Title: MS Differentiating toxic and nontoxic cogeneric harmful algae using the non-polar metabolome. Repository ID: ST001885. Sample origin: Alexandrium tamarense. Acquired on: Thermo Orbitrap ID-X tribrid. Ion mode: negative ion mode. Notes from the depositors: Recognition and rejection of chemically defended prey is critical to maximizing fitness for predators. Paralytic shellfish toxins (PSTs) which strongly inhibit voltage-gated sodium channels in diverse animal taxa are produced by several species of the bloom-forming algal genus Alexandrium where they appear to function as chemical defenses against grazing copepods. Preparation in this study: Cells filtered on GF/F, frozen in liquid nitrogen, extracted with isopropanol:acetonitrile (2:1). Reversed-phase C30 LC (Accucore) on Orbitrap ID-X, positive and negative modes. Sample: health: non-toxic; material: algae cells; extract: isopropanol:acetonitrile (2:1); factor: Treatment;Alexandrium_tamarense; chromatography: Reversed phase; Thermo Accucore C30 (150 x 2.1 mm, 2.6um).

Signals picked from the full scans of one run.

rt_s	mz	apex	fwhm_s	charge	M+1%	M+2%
93	636.291	8.4e4	7	-	-	-
94	967.669	3.2e5	4	1	50	-
94	422.255	2.1e5	7	-	-	-
94	1217.861	1.6e5	4	1	65	-
94	490.243	1.4e5	6	-	-	-
94	872.536	1.2e5	7	1	49	-
94	429.192	8.5e4	7	-	-	-
94	865.384	8.4e4	12	-	-	-
94	654.313	8.4e4	4	-	-	-
94	417.017	8.3e4	40	-	-	-
94	446.313	5.0e5	7	1	34	-
94	701.291	1.3e5	6	1	56	-
94	405.228	1.0e5	7	-	-	-
94	383.280	9.6e4	6	-	-	-
95	496.306	2.5e5	7	1	29	32
95	574.320	2.4e5	7	1	22	-
95	951.690	2.1e5	6	1	64	-
95	422.230	1.6e5	11	-	-	-
95	413.270	1.5e5	7	-	-	-
95	667.333	1.1e5	9	-	-	-
95	569.022	8.3e4	48	-	-	-
95	401.255	8.3e4	8	-	-	-
95	941.661	3.4e5	5	1	59	28
95	1065.667	2.3e5	4	1	70	30
95	933.434	1.6e5	9	-	-	-
95	1004.082	1.0e5	6	-	-	-
96	341.212	1.9e5	11	-	-	-
96	473.005	9.2e4	37	-	-	-
96	481.258	8.8e4	6	-	-	-
96	881.418	1.9e5	8	1	58	-
97	353.200	5.3e5	8	1	16	-
97	359.222	1.3e5	8	-	-	-
97	455.014	9.9e4	34	-	-	-
98	1067.701	1.9e5	7	1	80	31
98	477.271	1.5e5	7	-	-	-
98	519.027	8.5e4	37	-	-	-
99	720.344	2.3e5	9	1	47	-
99	295.228	1.4e5	7	-	-	-
99	707.344	2.2e5	8	1	71	-
99	446.245	1.7e5	4	-	-	-
99	736.323	1.4e5	9	1	47	-
99	194.989	8.7e4	17	-	-	-
99	435.007	8.4e4	14	-	-	-
100	466.295	2.0e5	7	1	36	-
100	534.283	1.1e5	7	-	-	-
100	337.184	9.1e4	14	-	-	-
100	435.312	2.9e5	7	1	24	-
100	651.300	2.4e5	7	-	-	-
100	895.433	1.8e5	9	1	55	-
100	618.960	1.6e5	6	-	-	-
100	327.190	1.4e5	3	-	-	-
100	563.256	1.1e5	8	-	-	-
100	799.376	9.0e4	6	-	-	-
100	661.030	8.5e4	6	-	-	-
100	547.022	8.3e4	22	-	-	-
101	505.011	1.0e5	16	-	-	-
101	397.227	2.6e5	8	-	-	-
101	249.150	1.3e5	7	-	-	-
101	355.019	1.3e5	28	-	-	-
101	599.336	1.0e5	8	-	-	-
102	397.238	3.3e5	7	1	24	-
102	411.254	3.1e5	6	1	30	-
102	585.318	1.5e5	8	-	-	-
102	1235.719	1.4e5	7	1	87	-
102	1145.683	1.1e5	7	1	45	-
102	468.292	1.0e5	8	-	-	-
102	209.004	9.1e4	27	-	-	-
102	695.365	8.2e4	8	-	-	-
103	771.381	1.6e5	7	1	50	-
103	501.287	1.0e5	8	-	-	-
103	788.975	1.0e5	4	-	-	-
103	248.996	8.4e4	6	-	-	-
103	506.304	2.5e5	7	1	42	-
103	1729.099	1.8e5	4	1	111	65
103	381.264	1.6e5	8	-	-	-
103	703.439	1.2e5	4	1	55	-
103	683.401	1.0e5	7	-	-	-
103	854.546	9.1e4	4	-	-	-
103	709.288	8.6e4	8	-	-	-
104	357.207	2.0e5	6	-	-	-
104	1144.680	1.8e5	6	-	-	-
104	546.334	1.2e5	4	-	-	-
104	1447.919	1.2e5	6	1	92	-
104	451.002	8.7e4	16	-	-	-
104	562.253	4.3e5	7	-	-	-
104	441.253	1.4e5	8	-	-	-
104	328.183	1.3e5	8	-	-	-
104	273.017	8.8e4	13	-	-	-
105	259.002	1.5e5	27	-	-	-
105	355.285	1.2e5	5	-	-	-
105	652.303	1.1e5	7	-	-	-
105	651.376	1.0e5	5	-	-	-
105	326.183	8.8e4	8	-	-	-
105	559.312	5.1e5	6	1	31	-
105	573.283	1.1e5	8	-	-	-
105	697.289	9.0e4	3	-	-	-
106	861.464	1.6e5	7	-	-	-
106	485.280	1.1e5	6	-	-	-
106	369.301	9.6e4	11	-	-	-
106	690.386	8.4e4	15	-	-	-
106	421.220	1.3e5	6	-	-	-
106	523.350	1.0e5	5	-	-	-
106	717.349	9.5e4	8	-	-	-
106	353.214	8.9e4	10	-	-	-
107	297.244	3.3e5	6	-	-	-
107	250.145	2.3e5	6	-	-	-
107	837.431	2.3e5	4	1	38	-
107	197.808	1.9e5	3	-	-	-
107	1023.518	1.9e5	12	1	53	-
107	392.247	1.8e5	7	-	-	-
107	393.172	1.4e5	7	-	-	-
107	195.811	1.3e5	3	-	-	-
107	558.364	1.2e5	4	-	-	-
107	789.483	1.0e5	3	-	-	-
107	657.405	8.6e4	6	-	-	-
107	993.507	8.6e4	12	1	77	-
107	368.999	8.6e4	8	-	-	-
107	971.535	8.3e4	4	-	-	-
108	691.349	4.5e5	11	1	51	11
108	857.433	2.0e5	18	1	53	-
108	719.365	1.8e5	7	-	-	-
108	623.274	1.8e5	4	-	-	-
108	577.284	1.6e5	6	1	35	-
108	1039.512	1.4e5	7	-	-	-
108	499.269	1.2e5	6	-	-	-
108	199.805	8.9e4	4	-	-	-
108	305.023	8.2e4	19	-	-	-
109	481.258	4.1e5	7	1	23	-
109	520.350	3.2e5	5	1	30	-
109	805.326	2.6e5	7	1	55	-
109	731.365	1.6e5	7	1	45	-
109	200.859	1.3e5	7	-	-	-
109	635.307	1.1e5	6	1	47	-
109	383.259	3.5e5	6	1	30	-
109	656.401	2.5e5	6	-	-	-
109	609.383	1.6e5	5	-	-	-
109	629.258	1.3e5	6	-	-	-
109	741.260	1.1e5	7	-	-	-
109	276.992	9.0e4	56	-	-	-
110	1021.502	2.2e5	23	1	65	-
110	720.368	1.3e5	6	-	-	-
110	675.248	1.2e5	5	1	38	-
110	1040.516	8.9e4	9	-	-	-
110	332.998	8.7e4	18	-	-	-
110	515.266	1.2e5	6	-	-	-
110	367.285	1.2e5	7	-	-	-
110	701.210	1.1e5	6	1	49	-
110	668.957	1.0e5	4	-	-	-
110	551.243	8.6e4	5	-	-	-
111	608.380	4.6e5	6	-	-	-
111	671.200	1.8e5	4	1	37	-
111	756.433	1.5e5	7	1	57	-
111	726.382	1.2e5	4	-	-	-
111	571.288	1.2e5	6	-	-	-
111	861.410	1.0e5	22	-	-	-
111	395.244	8.6e4	4	-	-	-
111	441.265	1.4e5	5	-	-	-
111	909.449	1.1e5	14	1	61	-
112	733.381	2.3e5	7	1	44	-
112	423.236	2.2e5	6	-	-	-
112	921.449	1.1e5	7	-	-	-
112	1049.533	1.1e5	7	1	85	-
112	849.420	8.5e4	10	-	-	-
112	725.379	2.7e5	4	-	-	-
112	707.470	2.6e5	4	1	35	-
112	861.434	1.7e5	6	1	38	-
112	506.162	1.4e5	5	-	-	-
112	671.474	1.4e5	7	-	-	-
112	519.274	1.4e5	7	-	-	-
112	449.164	8.8e4	4	-	-	-
113	159.975	2.2e5	12	-	-	-
113	541.279	1.8e5	4	-	-	-
113	418.263	1.7e5	6	-	-	-
113	362.237	8.9e4	5	-	-	-
114	826.460	3.7e5	4	1	31	-
114	757.511	2.5e5	7	1	56	-
114	824.447	2.3e5	4	1	50	-
114	1264.363	2.2e5	6	-	-	-
114	411.242	1.6e5	3	-	-	-
114	823.543	1.3e5	7	1	52	-
114	419.302	1.3e5	14	-	-	-
114	673.338	1.2e5	5	-	-	-
114	831.454	9.6e4	6	-	-	-
114	156.981	9.4e4	13	-	-	-
114	1266.362	9.3e4	3	-	-	-
114	973.426	8.2e4	5	-	-	-
114	689.445	2.1e5	3	1	47	-
114	587.268	1.4e5	4	-	-	-
114	869.548	1.3e5	8	1	48	-
114	962.491	1.2e5	4	-	-	-
114	599.299	9.8e4	4	-	-	-
114	723.305	9.7e4	4	1	56	-
114	695.368	8.8e4	5	-	-	-
115	835.415	2.5e5	3	-	-	-
115	863.426	1.9e5	6	1	57	-
115	935.465	1.9e5	7	1	52	-
115	637.323	1.2e5	4	-	-	-
115	711.487	1.2e5	4	-	-	-
115	850.424	8.3e4	6	-	-	-
115	629.225	2.9e5	6	1	37	-
115	1263.360	2.8e5	4	-	-	-
115	1265.363	1.7e5	4	-	-	-
115	717.396	1.4e5	4	1	45	-
115	903.530	1.3e5	5	1	87	-
115	713.503	1.1e5	3	-	-	-
115	653.301	1.1e5	12	-	-	-
115	344.231	1.0e5	7	-	-	-
116	737.171	3.6e5	6	1	41	-
116	783.162	3.3e5	4	1	57	-
116	264.161	2.4e5	7	-	-	-
116	353.215	2.2e5	6	1	33	-
116	659.155	1.8e5	5	-	-	-
116	1153.651	1.1e5	3	1	67	-
116	297.222	8.6e4	6	-	-	-
116	367.231	3.6e5	3	1	16	-
116	1293.371	2.8e5	4	1	102	60
116	1247.365	2.7e5	4	1	87	63
116	455.244	2.2e5	4	1	42	-
116	819.421	1.3e5	7	1	55	-
116	681.419	1.1e5	3	-	-	-
116	661.152	1.1e5	4	-	-	-
116	1335.584	1.0e5	2	1	97	-
116	439.286	9.3e4	6	-	-	-
116	483.274	8.8e4	6	-	-	-
116	679.407	8.6e4	3	-	-	-
116	383.223	8.5e4	4	-	-	-
117	536.345	3.7e5	6	1	27	-
117	343.227	3.5e5	7	-	-	-
117	969.556	3.2e5	3	1	59	-
117	299.099	2.0e5	13	-	-	-
117	173.435	1.5e5	5	-	-	-
117	407.187	1.4e5	6	-	-	-
117	243.197	1.0e5	7	-	-	-
117	851.447	3.7e5	6	1	38	-
117	739.394	3.3e5	6	1	38	-
117	399.218	1.8e5	6	-	-	-
117	229.196	1.5e5	6	-	-	-
117	402.114	1.5e5	6	-	-	-
117	417.211	1.4e5	8	-	-	-
117	547.380	1.4e5	5	-	-	-
117	425.327	1.3e5	8	-	-	-
117	757.380	1.1e5	4	-	-	-
117	300.992	1.1e5	8	-	-	-
117	374.112	1.0e5	2	-	-	-
118	1299.541	4.5e5	3	1	96	57
118	767.425	8.8e4	6	-	-	-
119	727.394	8.3e4	9	-	-	-
119	828.567	4.2e5	4	1	46	14
119	588.375	3.4e5	4	1	32	-
119	795.418	1.3e5	7	-	-	-
119	762.552	9.4e4	4	-	-	-
120	602.352	5.5e5	6	1	32	-
120	507.370	1.0e5	4	-	-	-
120	682.295	9.8e4	3	-	-	-
120	888.969	8.9e4	3	-	-	-
120	664.323	8.3e4	6	-	-	-
120	476.302	2.2e5	4	1	25	-
120	1310.803	1.7e5	3	1	65	-
120	630.351	1.6e5	7	-	-	-
120	648.344	1.1e5	6	-	-	-
120	1480.403	1.1e5	3	2	114	-
120	1091.719	9.4e4	4	1	78	-
120	544.290	9.1e4	4	-	-	-
121	1305.710	2.9e5	4	2	94	-
121	1513.099	2.7e5	3	1	64	31
121	699.381	2.1e5	5	1	64	-
121	1654.088	2.0e5	3	1	106	55
121	1796.080	1.8e5	4	1	74	-
121	1550.395	1.1e5	3	2	227	-
121	1004.544	1.0e5	8	-	-	-
121	1040.516	9.2e4	8	-	-	-
121	637.288	8.8e4	4	-	-	-
121	429.286	2.5e5	5	1	30	-
121	461.364	1.3e5	4	-	-	-
121	1867.077	9.8e4	3	-	-	-
121	1235.215	9.6e4	4	2	164	-
121	1198.751	9.4e4	4	-	-	-
121	1937.069	9.3e4	4	-	-	-
121	629.023	8.3e4	2	-	-	-
121	649.346	8.2e4	5	-	-	-
122	629.348	4.6e5	6	-	-	-
122	692.459	2.9e5	4	1	45	-
122	397.332	2.2e5	4	1	37	-
122	990.532	1.5e5	3	2	130	-
122	771.396	1.3e5	5	1	64	-
122	451.251	1.1e5	4	-	-	-
122	1621.390	9.7e4	4	-	-	-
122	939.726	8.5e4	3	-	-	-
122	333.220	5.1e5	4	1	17	27
122	759.396	1.5e5	5	1	56	-
122	646.417	1.2e5	5	-	-	-
122	350.988	8.9e4	7	-	-	-
122	758.485	8.4e4	3	-	-	-
123	618.385	3.4e5	7	1	35	-
123	413.270	1.7e5	7	-	-	-
123	705.242	1.6e5	4	1	38	-
123	883.452	1.6e5	5	1	43	-
123	887.481	1.4e5	10	-	-	-
123	580.339	1.3e5	4	-	-	-
123	241.011	1.1e5	9	-	-	-
123	949.480	9.0e4	6	-	-	-
123	700.427	8.7e4	2	-	-	-
124	689.246	2.8e5	5	1	51	-
124	773.413	2.1e5	6	1	55	-
124	769.441	1.8e5	6	1	43	-
124	678.363	1.6e5	4	-	-	-
124	879.431	1.5e5	14	-	-	-
124	743.341	1.4e5	4	1	50	-
124	425.252	1.2e5	4	-	-	-
124	761.412	9.9e4	4	-	-	-
124	1128.541	9.4e4	3	-	-	-
124	383.328	3.3e5	4	-	-	-
124	863.483	2.0e5	6	1	58	-
124	351.008	9.4e4	8	-	-	-
125	425.258	4.9e5	4	1	20	-
125	661.485	1.5e5	3	-	-	-
125	339.290	1.1e5	5	-	-	-
125	493.070	1.1e5	5	-	-	-
125	1272.536	1.0e5	5	-	-	-
125	562.359	8.3e4	8	-	-	-
125	665.325	4.1e5	4	1	43	33
125	756.490	4.0e5	5	1	46	-
125	395.259	4.0e5	4	1	30	-
125	642.174	3.7e5	4	1	20	-
125	381.247	2.3e5	6	-	-	-
125	375.127	2.0e5	4	1	31	-
125	692.344	1.8e5	3	-	-	-
125	809.436	1.8e5	4	-	-	-
125	458.162	1.5e5	3	-	-	-
125	701.459	1.3e5	4	-	-	-
125	911.504	1.3e5	3	-	-	-
125	275.202	1.2e5	5	-	-	-
125	963.496	1.0e5	6	-	-	-
125	1051.549	8.2e4	20	-	-	-
126	538.316	5.1e5	4	1	25	-
126	375.236	3.2e5	3	-	-	-
126	469.285	3.2e5	4	1	27	-
126	875.444	2.3e5	7	1	53	-
126	401.235	2.3e5	4	-	-	-
126	515.339	1.9e5	5	1	52	-
126	746.359	1.9e5	6	2	117	-
126	841.438	1.7e5	7	1	70	-
126	915.383	1.4e5	3	-	-	-
126	367.231	1.0e5	8	-	-	-
126	877.499	9.1e4	4	-	-	-
126	660.396	9.0e4	4	-	-	-
126	1269.530	3.8e5	6	1	105	69
126	860.453	2.6e5	8	-	-	-
126	610.473	2.3e5	3	-	-	-
126	1279.355	2.3e5	3	1	104	57
126	707.161	1.8e5	4	-	-	-
126	323.013	1.2e5	12	-	-	-
126	785.436	1.1e5	3	-	-	-
126	533.305	1.1e5	2	-	-	-
126	713.331	1.0e5	3	-	-	-
126	483.009	9.4e4	22	-	-	-
126	775.430	9.2e4	6	-	-	-
126	893.457	8.5e4	6	-	-	-
127	159.975	5.0e5	5	-	-	-
127	401.164	4.4e5	3	-	-	-
127	489.278	3.0e5	4	1	29	-
127	987.515	2.5e5	4	1	55	-
127	670.417	2.1e5	5	-	-	-
127	513.311	1.7e5	4	-	-	-
127	156.981	1.6e5	6	-	-	-
127	1263.774	1.5e5	5	1	66	-
127	557.336	1.4e5	4	-	-	-
127	852.478	1.3e5	5	-	-	-
127	501.287	1.3e5	4	-	-	-
127	939.475	1.3e5	5	-	-	-
127	850.490	1.2e5	3	-	-	-
127	1315.535	1.2e5	6	1	87	-
127	702.196	1.1e5	4	-	-	-
127	739.394	1.1e5	3	-	-	-
127	589.323	1.1e5	4	-	-	-
127	349.236	1.0e5	3	-	-	-
127	551.033	9.8e4	13	-	-	-
127	424.294	8.8e4	7	-	-	-
127	410.236	8.6e4	3	-	-	-
127	710.505	1.9e5	3	-	-	-
127	1043.500	1.5e5	8	1	66	-
127	1265.982	1.1e5	15	-	-	-
127	941.491	1.1e5	6	-	-	-
127	439.286	9.6e4	4	-	-	-
127	889.497	9.6e4	5	-	-	-
128	859.450	5.4e5	8	-	-	-
128	455.317	3.4e5	4	-	-	-
128	341.212	1.3e5	3	-	-	-
128	772.501	1.2e5	4	-	-	-
128	510.268	1.2e5	3	-	-	-
128	875.560	1.1e5	3	1	58	-
128	411.348	1.0e5	6	-	-	-
128	697.396	1.0e5	11	-	-	-
128	513.323	8.4e4	5	-	-	-
129	1005.507	4.7e5	7	1	60	-
129	719.140	4.5e5	3	1	31	51
129	877.461	3.3e5	9	1	50	-
129	810.537	3.0e5	3	-	-	-
129	669.184	2.9e5	4	1	43	-
129	987.497	2.8e5	3	1	60	-
